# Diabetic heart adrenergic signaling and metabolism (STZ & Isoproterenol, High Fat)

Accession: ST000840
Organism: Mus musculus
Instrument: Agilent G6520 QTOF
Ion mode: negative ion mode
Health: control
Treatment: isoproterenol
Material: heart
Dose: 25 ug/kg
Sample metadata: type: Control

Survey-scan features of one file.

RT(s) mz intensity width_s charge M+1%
1703 635.183 4.1e4 29 1 48
1704 599.207 2.2e4 22 1 49
1716 331.251 4.7e3 79 - -
1727 763.481 2.4e4 125 - -
1730 762.478 5.1e4 125 - -
1751 788.493 3.9e4 122 - -
1754 834.497 9.3e4 84 1 52
1755 789.496 2.0e4 115 1 31
1789 793.278 6.2e3 40 - -
1791 829.252 5.7e3 38 - -
1794 892.572 8.5e3 162 1 60
1795 894.554 1.7e4 176 1 54
1800 869.552 4.8e3 245 - -
1804 864.539 5.0e3 140 - -
1809 868.549 9.0e3 248 - -
1815 863.523 6.4e3 97 - -
1821 861.516 3.7e4 106 - -
1821 775.515 6.7e3 116 - -
1826 862.520 2.0e4 105 - -
1842 738.477 7.7e3 79 - -
1856 746.483 9.3e4 83 - -
1860 747.486 4.5e4 84 - -
1865 765.495 7.2e3 84 - -
1866 794.523 1.3e4 143 - -
1872 764.492 1.5e4 89 - -
1884 714.478 8.5e3 49 - -
1884 774.507 8.4e3 111 - -
1888 772.498 5.1e4 65 1 50
1888 715.482 4.6e3 44 - -
1890 795.525 6.0e3 143 - -
1894 818.555 7.2e3 127 - -
1895 811.501 5.3e3 84 - -
1899 740.494 7.1e3 46 - -
1900 821.541 7.1e3 181 - -
1903 776.497 1.3e4 47 - -
1903 810.498 9.7e3 91 - -
1909 820.537 1.4e4 184 - -
1910 887.532 2.5e4 70 1 56
1911 777.498 6.7e3 44 - -
1915 723.484 6.1e3 50 - -
1918 722.484 1.1e4 47 - -
1924 749.499 1.2e4 60 - -
1925 870.553 1.7e4 122 - -
1928 748.494 2.0e4 123 - -
1930 871.556 8.8e3 107 - -
1936 750.502 4.7e3 69 - -
1945 899.532 6.0e3 65 - -
1958 760.498 4.6e3 96 1 53
1961 846.553 1.9e4 75 - -
1962 725.485 4.8e3 81 - -
1964 844.555 1.2e4 107 1 57
1966 847.557 1.0e4 70 - -
1973 822.534 4.9e3 107 - -
1974 786.499 7.0e3 83 1 51
1979 848.533 5.0e3 85 - -
